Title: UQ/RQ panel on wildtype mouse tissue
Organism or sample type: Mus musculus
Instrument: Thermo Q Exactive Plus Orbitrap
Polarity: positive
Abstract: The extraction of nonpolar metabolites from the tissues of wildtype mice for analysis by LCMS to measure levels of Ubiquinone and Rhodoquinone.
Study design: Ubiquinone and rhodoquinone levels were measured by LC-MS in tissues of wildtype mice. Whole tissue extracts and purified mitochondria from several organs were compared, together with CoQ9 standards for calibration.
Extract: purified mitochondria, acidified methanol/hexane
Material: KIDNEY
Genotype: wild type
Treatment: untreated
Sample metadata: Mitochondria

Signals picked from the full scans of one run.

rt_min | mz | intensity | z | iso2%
1.59 | 861.545 | 4.3e4 | - | -
1.59 | 833.240 | 4.4e4 | - | -
1.59 | 927.744 | 5.6e4 | - | -
1.59 | 822.628 | 1.2e5 | - | -
1.59 | 852.523 | 8.8e4 | - | -
1.59 | 802.699 | 5.1e4 | - | -
1.59 | 924.735 | 4.8e4 | - | -
1.60 | 850.487 | 4.1e4 | - | -
1.60 | 797.594 | 6.7e4 | - | -
1.60 | 826.575 | 3.7e4 | - | -
1.61 | 802.564 | 7.4e4 | - | -
1.61 | 789.647 | 7.0e4 | - | -
1.61 | 802.689 | 5.5e4 | - | -
1.61 | 833.250 | 4.1e4 | - | -
1.61 | 931.617 | 5.2e4 | - | -
1.61 | 878.566 | 4.0e4 | - | -
1.61 | 789.662 | 5.9e4 | - | -
1.61 | 841.572 | 5.7e4 | - | -
1.62 | 942.479 | 4.3e4 | - | -
1.62 | 861.536 | 4.3e4 | - | -
1.62 | 874.500 | 3.7e4 | - | -
1.62 | 943.485 | 4.7e4 | - | -
1.63 | 822.482 | 5.2e4 | - | -
1.63 | 765.565 | 1.5e5 | - | -
1.63 | 789.664 | 5.2e4 | - | -
1.63 | 882.499 | 4.2e4 | - | -
1.64 | 903.588 | 4.5e4 | - | -
1.64 | 914.585 | 3.6e4 | - | -
1.64 | 935.544 | 4.0e4 | - | -
1.64 | 927.521 | 4.4e4 | - | -
1.65 | 854.581 | 6.4e4 | - | -
1.65 | 768.791 | 4.0e4 | - | -
1.65 | 874.500 | 4.0e4 | - | -
1.65 | 769.265 | 3.7e4 | - | -
1.65 | 731.586 | 8.9e4 | - | -
1.65 | 748.526 | 3.9e4 | - | -
1.65 | 844.478 | 3.6e4 | - | -
1.65 | 824.459 | 3.6e4 | - | -
1.66 | 730.567 | 1.6e5 | - | -
1.66 | 858.525 | 9.0e4 | - | -
1.66 | 789.646 | 4.9e4 | - | -
1.66 | 931.606 | 3.9e4 | - | -
1.66 | 738.535 | 3.6e4 | - | -
1.66 | 853.526 | 5.2e4 | - | -
1.67 | 802.567 | 7.0e4 | - | -
1.67 | 833.244 | 3.9e4 | - | -
1.67 | 931.612 | 4.8e4 | - | -
1.67 | 802.693 | 4.6e4 | - | -
1.68 | 864.597 | 7.6e4 | - | -
1.68 | 877.555 | 4.5e4 | - | -
1.68 | 844.508 | 3.9e4 | - | -
1.69 | 857.567 | 6.1e4 | - | -
1.69 | 824.459 | 5.0e4 | - | -
1.69 | 878.580 | 4.4e4 | - | -
1.69 | 844.494 | 4.3e4 | - | -
1.69 | 924.727 | 4.0e4 | - | -
1.69 | 943.486 | 5.8e4 | - | -
1.69 | 789.659 | 5.8e4 | - | -
1.69 | 866.446 | 3.9e4 | - | -
1.70 | 860.512 | 7.7e4 | - | -
1.70 | 731.596 | 6.3e4 | - | -
1.70 | 850.484 | 4.6e4 | - | -
1.70 | 869.468 | 5.1e4 | - | -
1.71 | 942.476 | 4.6e4 | - | -
1.71 | 945.487 | 4.4e4 | 1 | -
1.71 | 882.501 | 3.9e4 | - | -
1.71 | 861.542 | 4.7e4 | - | -
1.71 | 686.541 | 1.4e5 | - | -
1.71 | 864.590 | 7.5e4 | - | -
1.72 | 825.465 | 6.0e4 | - | -
1.72 | 903.586 | 4.2e4 | - | -
1.72 | 877.573 | 3.9e4 | - | -
1.72 | 687.543 | 5.8e4 | - | -
1.72 | 731.605 | 5.6e4 | - | -
1.72 | 949.529 | 4.0e4 | - | -
1.72 | 944.481 | 5.4e4 | - | -
1.72 | 826.481 | 3.9e4 | - | -
1.72 | 878.572 | 3.7e4 | - | -
1.73 | 882.477 | 3.6e4 | - | -
1.75 | 925.514 | 7.9e4 | - | -
1.75 | 789.648 | 6.9e4 | - | -
1.75 | 926.530 | 5.2e4 | - | -
1.75 | 927.528 | 4.9e4 | - | -
1.75 | 731.607 | 5.3e4 | - | -
1.75 | 949.516 | 4.3e4 | - | -
1.75 | 802.698 | 4.6e4 | - | -
1.76 | 861.531 | 3.9e4 | - | -
1.76 | 858.501 | 4.8e4 | - | -
1.76 | 877.607 | 5.3e4 | - | -
1.76 | 914.584 | 4.7e4 | - | -
1.76 | 898.573 | 3.8e4 | - | -
1.77 | 852.511 | 1.0e5 | - | -
1.77 | 802.551 | 7.5e4 | - | -
1.77 | 882.500 | 3.7e4 | - | -
1.77 | 876.592 | 9.3e4 | - | -
1.77 | 857.582 | 7.3e4 | - | -
1.77 | 748.623 | 6.7e4 | - | -
1.78 | 822.458 | 3.7e4 | - | -
1.78 | 642.515 | 1.6e5 | 1 | 15
1.78 | 854.582 | 5.6e4 | - | -
1.78 | 931.609 | 4.6e4 | - | -
1.79 | 803.551 | 3.6e4 | - | -
1.79 | 878.593 | 4.9e4 | - | -
1.79 | 866.446 | 4.0e4 | - | -
1.79 | 877.583 | 3.8e4 | - | -
1.79 | 850.482 | 4.9e4 | - | -
1.80 | 935.544 | 3.6e4 | - | -
1.80 | 876.572 | 8.5e4 | - | -
1.80 | 878.568 | 4.2e4 | - | -
1.80 | 748.622 | 6.9e4 | - | -
1.80 | 853.515 | 5.2e4 | - | -
1.81 | 738.540 | 3.7e4 | - | -
1.81 | 822.487 | 4.1e4 | - | -
1.81 | 892.501 | 4.7e4 | - | -
1.81 | 878.595 | 4.0e4 | - | -
1.83 | 860.506 | 6.9e4 | - | -
1.83 | 882.501 | 3.7e4 | - | -
1.83 | 802.565 | 6.8e4 | - | -
1.83 | 931.613 | 4.6e4 | - | -
1.84 | 852.520 | 8.5e4 | 1 | -
1.84 | 877.557 | 4.4e4 | - | -
1.84 | 748.536 | 3.8e4 | - | -
1.84 | 748.602 | 6.4e4 | - | -
1.85 | 869.474 | 4.2e4 | - | -
1.85 | 914.587 | 3.8e4 | - | -
1.87 | 903.573 | 4.1e4 | - | -
1.87 | 914.574 | 3.7e4 | - | -
1.87 | 866.445 | 3.7e4 | - | -
1.87 | 878.579 | 3.7e4 | - | -
1.87 | 802.552 | 6.3e4 | - | -
1.87 | 882.499 | 3.6e4 | - | -
1.88 | 881.608 | 5.7e4 | - | -
1.88 | 877.547 | 4.6e4 | - | -
1.88 | 944.489 | 4.0e4 | - | -
1.88 | 789.649 | 7.5e4 | - | -
1.88 | 748.602 | 6.8e4 | - | -
1.88 | 957.524 | 5.2e4 | - | -
1.89 | 891.603 | 4.8e4 | - | -
1.89 | 878.589 | 4.0e4 | - | -
1.90 | 883.523 | 7.3e4 | - | -
1.90 | 882.589 | 4.2e4 | - | -
1.90 | 731.604 | 5.2e4 | - | -
1.91 | 931.617 | 4.0e4 | - | -
1.91 | 832.252 | 3.9e4 | - | -
1.91 | 860.512 | 4.0e4 | - | -
1.92 | 823.640 | 3.6e4 | - | -
1.92 | 944.486 | 3.7e4 | - | -
1.93 | 857.592 | 7.9e4 | - | -
1.93 | 832.247 | 5.4e4 | - | -
1.93 | 931.610 | 4.5e4 | - | -
1.93 | 853.526 | 4.4e4 | - | -
1.93 | 935.548 | 3.8e4 | - | -
1.93 | 631.553 | 8.0e4 | - | -
1.94 | 826.573 | 3.6e4 | - | -
1.94 | 862.639 | 5.1e4 | - | -
1.95 | 892.507 | 3.9e4 | - | -
1.95 | 860.626 | 1.4e5 | 1 | -
1.96 | 864.592 | 7.4e4 | - | -
1.96 | 903.586 | 4.5e4 | - | -
1.97 | 882.608 | 1.1e5 | - | -
1.97 | 748.622 | 6.4e4 | - | -
1.97 | 866.448 | 3.8e4 | - | -
1.97 | 853.534 | 3.7e4 | - | -
1.97 | 942.477 | 4.0e4 | - | -
1.98 | 884.528 | 7.7e4 | - | -
1.98 | 789.658 | 7.4e4 | - | -
1.98 | 748.602 | 6.2e4 | - | -
1.99 | 843.611 | 3.9e4 | - | -
1.99 | 853.518 | 4.0e4 | - | -
1.99 | 869.469 | 3.7e4 | - | -
2.01 | 748.621 | 6.8e4 | - | -
2.01 | 868.477 | 6.1e4 | - | -
2.01 | 850.483 | 4.6e4 | - | -
2.01 | 865.604 | 3.7e4 | - | -
2.01 | 860.515 | 3.6e4 | - | -
2.02 | 944.491 | 3.6e4 | - | -
2.02 | 748.602 | 6.3e4 | - | -
2.02 | 931.616 | 4.1e4 | - | -
2.03 | 914.582 | 3.7e4 | - | -
2.03 | 802.561 | 6.4e4 | - | -
2.03 | 892.498 | 3.9e4 | - | -
2.04 | 853.540 | 3.7e4 | - | -
2.05 | 862.642 | 4.4e4 | - | -
2.05 | 882.500 | 3.7e4 | - | -
2.06 | 833.244 | 4.1e4 | - | -
2.06 | 931.607 | 4.2e4 | - | -
2.06 | 612.540 | 4.2e4 | - | -
2.07 | 878.577 | 4.1e4 | - | -
2.07 | 858.561 | 5.5e4 | - | -
2.07 | 826.556 | 4.6e4 | - | -
2.07 | 803.550 | 4.9e4 | - | -
2.07 | 877.557 | 5.0e4 | - | -
2.07 | 853.546 | 4.5e4 | - | -
2.08 | 731.602 | 5.2e4 | - | -
2.09 | 890.591 | 1.3e5 | - | -
2.09 | 843.613 | 5.9e4 | - | -
2.09 | 803.546 | 5.5e4 | - | -
2.09 | 862.641 | 4.6e4 | - | -
2.09 | 741.535 | 4.6e4 | - | -
2.09 | 748.622 | 9.1e4 | - | -
2.10 | 853.535 | 4.7e4 | - | -
2.10 | 903.576 | 3.8e4 | - | -
2.10 | 748.601 | 8.1e4 | - | -
2.11 | 927.529 | 4.4e4 | - | -
2.11 | 877.550 | 5.6e4 | - | -
2.11 | 797.597 | 5.5e4 | - | -
2.12 | 858.529 | 7.0e4 | - | -
2.12 | 731.596 | 5.1e4 | - | -
2.14 | 949.516 | 4.0e4 | 1 | -
2.14 | 860.498 | 5.6e4 | - | -
2.14 | 931.619 | 3.9e4 | - | -
2.15 | 802.559 | 7.6e4 | - | -
2.15 | 789.550 | 8.5e4 | - | -
2.15 | 865.598 | 4.2e4 | - | -
2.15 | 878.598 | 3.7e4 | - | -
2.16 | 942.479 | 3.9e4 | - | -
2.17 | 852.534 | 7.8e4 | 1 | -
2.17 | 927.529 | 4.7e4 | - | -
2.17 | 891.603 | 4.7e4 | - | -
2.17 | 858.564 | 6.3e4 | - | -
2.18 | 826.559 | 4.5e4 | - | -
2.18 | 862.644 | 3.9e4 | - | -
2.18 | 799.682 | 3.7e4 | - | -
2.18 | 731.598 | 5.5e4 | - | -
2.18 | 797.600 | 5.3e4 | - | -
2.18 | 944.491 | 3.7e4 | 1 | -
2.18 | 850.475 | 4.0e4 | - | -
2.19 | 913.576 | 8.3e4 | - | -
2.19 | 860.511 | 3.9e4 | - | -
2.20 | 743.560 | 4.2e4 | - | -
2.20 | 862.620 | 3.7e4 | - | -
2.20 | 944.505 | 3.6e4 | - | -
2.20 | 875.734 | 4.0e4 | - | -
2.20 | 914.582 | 4.3e4 | - | -
2.20 | 935.545 | 3.8e4 | - | -
2.21 | 775.536 | 1.2e5 | - | -
2.21 | 903.585 | 4.9e4 | - | -
2.21 | 741.528 | 4.8e4 | - | -
2.21 | 864.602 | 6.5e4 | - | -
2.21 | 842.605 | 1.2e5 | 1 | -
2.21 | 802.547 | 1.0e5 | - | -
2.21 | 852.531 | 8.6e4 | - | -
2.21 | 927.754 | 7.3e4 | - | -
2.21 | 823.635 | 6.1e4 | - | -
2.21 | 879.627 | 7.4e4 | - | -
2.21 | 797.610 | 4.7e4 | - | -
2.22 | 854.579 | 7.2e4 | - | -
2.22 | 878.624 | 1.4e5 | - | -
2.22 | 858.574 | 7.8e4 | - | -
2.22 | 748.622 | 8.7e4 | - | -
2.22 | 611.541 | 8.3e4 | - | -
2.22 | 931.608 | 5.0e4 | - | -
2.22 | 927.749 | 7.9e4 | - | -
2.22 | 860.635 | 6.2e4 | - | -
2.22 | 922.718 | 4.5e4 | 1 | -
2.23 | 853.545 | 4.5e4 | - | -
2.23 | 850.501 | 3.6e4 | - | -
2.24 | 913.578 | 8.6e4 | 1 | -
2.24 | 927.528 | 4.9e4 | - | -
2.24 | 824.626 | 3.6e4 | - | -
2.25 | 931.612 | 4.4e4 | - | -
2.25 | 833.248 | 3.7e4 | - | -
2.25 | 789.550 | 8.8e4 | - | -
2.26 | 868.479 | 5.4e4 | - | -
2.26 | 913.583 | 7.8e4 | - | -
2.27 | 860.531 | 4.9e4 | - | -
2.27 | 802.566 | 6.2e4 | - | -
2.27 | 884.526 | 7.7e4 | - | -
2.28 | 748.604 | 5.8e4 | - | -
2.29 | 850.482 | 4.4e4 | - | -
2.29 | 864.576 | 5.0e4 | - | -
2.30 | 957.529 | 4.4e4 | - | -
2.31 | 878.597 | 4.2e4 | - | -
2.31 | 741.530 | 4.6e4 | - | -
2.31 | 823.631 | 4.1e4 | - | -
2.31 | 731.603 | 3.6e4 | - | -
2.33 | 885.543 | 7.0e4 | - | -
2.33 | 748.600 | 5.9e4 | - | -
2.33 | 935.542 | 4.2e4 | - | -
2.33 | 860.509 | 5.7e4 | - | -
2.34 | 868.481 | 4.6e4 | - | -
2.35 | 860.502 | 5.1e4 | - | -
2.35 | 891.595 | 3.9e4 | - | -
2.36 | 931.605 | 4.4e4 | - | -
2.36 | 850.482 | 4.2e4 | - | -
2.37 | 892.510 | 3.6e4 | - | -
2.37 | 860.506 | 5.4e4 | - | -
2.37 | 914.589 | 4.1e4 | - | -
2.39 | 823.629 | 4.1e4 | - | -
2.40 | 731.588 | 4.8e4 | - | -
2.40 | 931.612 | 4.0e4 | - | -
2.41 | 864.595 | 5.0e4 | - | -
2.41 | 878.590 | 4.2e4 | - | -
2.41 | 850.478 | 4.1e4 | - | -
2.41 | 748.602 | 5.5e4 | - | -
2.41 | 863.575 | 4.6e4 | - | -
2.41 | 797.602 | 4.0e4 | - | -
2.42 | 850.499 | 4.0e4 | - | -
2.42 | 852.519 | 6.1e4 | - | -
2.42 | 949.515 | 3.8e4 | - | -
2.42 | 743.560 | 3.6e4 | - | -
2.44 | 927.530 | 4.8e4 | - | -
2.45 | 884.544 | 6.2e4 | - | -
2.45 | 868.493 | 4.3e4 | - | -
2.45 | 931.607 | 4.0e4 | - | -
2.46 | 891.598 | 4.5e4 | - | -
2.46 | 797.600 | 3.8e4 | - | -
2.47 | 886.556 | 5.0e4 | - | -
2.47 | 957.523 | 4.6e4 | - | -
2.47 | 833.242 | 4.5e4 | - | -
2.47 | 861.524 | 3.8e4 | - | -
2.47 | 853.543 | 3.6e4 | - | -
2.48 | 863.636 | 1.1e5 | - | -
2.48 | 878.577 | 3.8e4 | - | -
2.48 | 885.554 | 7.1e4 | - | -
2.48 | 852.530 | 5.7e4 | - | -
2.48 | 882.499 | 3.8e4 | - | -
2.48 | 884.593 | 1.0e5 | - | -
2.48 | 858.529 | 8.2e4 | - | -
2.48 | 731.597 | 3.6e4 | - | -
2.49 | 802.567 | 5.3e4 | - | -
2.51 | 731.586 | 3.7e4 | - | -
2.51 | 878.582 | 4.6e4 | - | -
2.52 | 860.508 | 6.8e4 | - | -
2.52 | 868.487 | 4.0e4 | - | -
2.52 | 931.616 | 4.3e4 | - | -
2.52 | 891.587 | 4.0e4 | - | -
2.53 | 823.636 | 4.8e4 | - | -
2.53 | 944.491 | 3.8e4 | - | -
2.54 | 852.520 | 6.3e4 | - | -
2.54 | 884.543 | 5.8e4 | - | -
2.54 | 824.625 | 3.8e4 | - | -
2.55 | 868.495 | 3.9e4 | - | -
2.56 | 931.611 | 4.1e4 | - | -
2.56 | 823.629 | 4.8e4 | - | -
2.56 | 864.580 | 4.5e4 | - | -
2.57 | 942.489 | 4.1e4 | - | -
2.57 | 741.532 | 4.4e4 | - | -
2.57 | 799.668 | 4.6e4 | - | -
2.58 | 892.507 | 4.2e4 | - | -
2.58 | 748.600 | 7.1e4 | - | -
2.59 | 852.534 | 5.5e4 | - | -
2.59 | 624.506 | 9.1e4 | - | -
2.59 | 797.599 | 4.2e4 | - | -
2.59 | 883.521 | 8.8e4 | 1 | -
2.59 | 789.551 | 7.7e4 | - | -
2.60 | 878.581 | 4.4e4 | - | -
2.60 | 864.592 | 4.4e4 | - | -
2.60 | 891.587 | 4.0e4 | - | -
2.60 | 882.498 | 3.7e4 | - | -
2.61 | 863.575 | 5.4e4 | - | -
2.61 | 802.564 | 5.3e4 | - | -
2.61 | 824.612 | 4.1e4 | - | -
2.62 | 743.565 | 3.9e4 | - | -
2.63 | 858.563 | 6.7e4 | - | -
2.63 | 878.573 | 4.6e4 | - | -
2.64 | 891.528 | 3.8e4 | - | -
2.64 | 802.552 | 7.4e4 | - | -
2.64 | 741.531 | 4.8e4 | - | -
2.64 | 731.586 | 4.1e4 | - | -
2.64 | 864.603 | 4.3e4 | - | -
2.64 | 892.514 | 4.9e4 | - | -
2.64 | 773.592 | 4.1e4 | - | -
2.65 | 872.544 | 4.3e4 | - | -
2.65 | 868.514 | 4.3e4 | - | -
2.65 | 931.577 | 3.6e4 | - | -
2.65 | 826.562 | 6.8e4 | - | -
2.65 | 903.584 | 4.6e4 | - | -
2.65 | 881.597 | 4.2e4 | - | -
2.66 | 914.570 | 4.0e4 | - | -
2.66 | 882.590 | 3.8e4 | - | -
2.66 | 878.558 | 4.3e4 | - | -
2.66 | 850.499 | 3.7e4 | - | -
2.66 | 896.553 | 5.5e4 | - | -
2.66 | 733.566 | 3.8e4 | - | -
2.66 | 934.535 | 7.7e4 | - | -
2.66 | 600.510 | 5.3e4 | - | -
2.66 | 797.602 | 5.1e4 | - | -
2.66 | 741.540 | 4.9e4 | - | -
2.66 | 743.571 | 4.8e4 | - | -
2.66 | 892.507 | 4.3e4 | - | -
2.66 | 868.501 | 3.7e4 | - | -
2.67 | 806.252 | 9.5e4 | 1 | -
2.67 | 852.536 | 7.2e4 | 1 | -
2.67 | 922.722 | 5.7e4 | - | -
2.67 | 827.555 | 3.7e4 | - | -
2.67 | 722.594 | 3.7e4 | - | -
2.67 | 874.725 | 9.5e4 | - | -
2.67 | 886.540 | 7.0e4 | - | -
2.67 | 958.517 | 5.7e4 | - | -
2.67 | 733.560 | 4.6e4 | - | -
2.67 | 943.490 | 4.2e4 | - | -
2.67 | 865.595 | 3.6e4 | 1 | -
2.67 | 845.527 | 7.0e4 | - | -
2.67 | 862.642 | 6.9e4 | - | -
2.67 | 620.513 | 5.1e4 | - | -
2.67 | 891.529 | 5.0e4 | - | -
2.67 | 619.498 | 1.3e5 | - | -
2.67 | 748.619 | 1.1e5 | - | -
2.67 | 863.590 | 4.4e4 | - | -
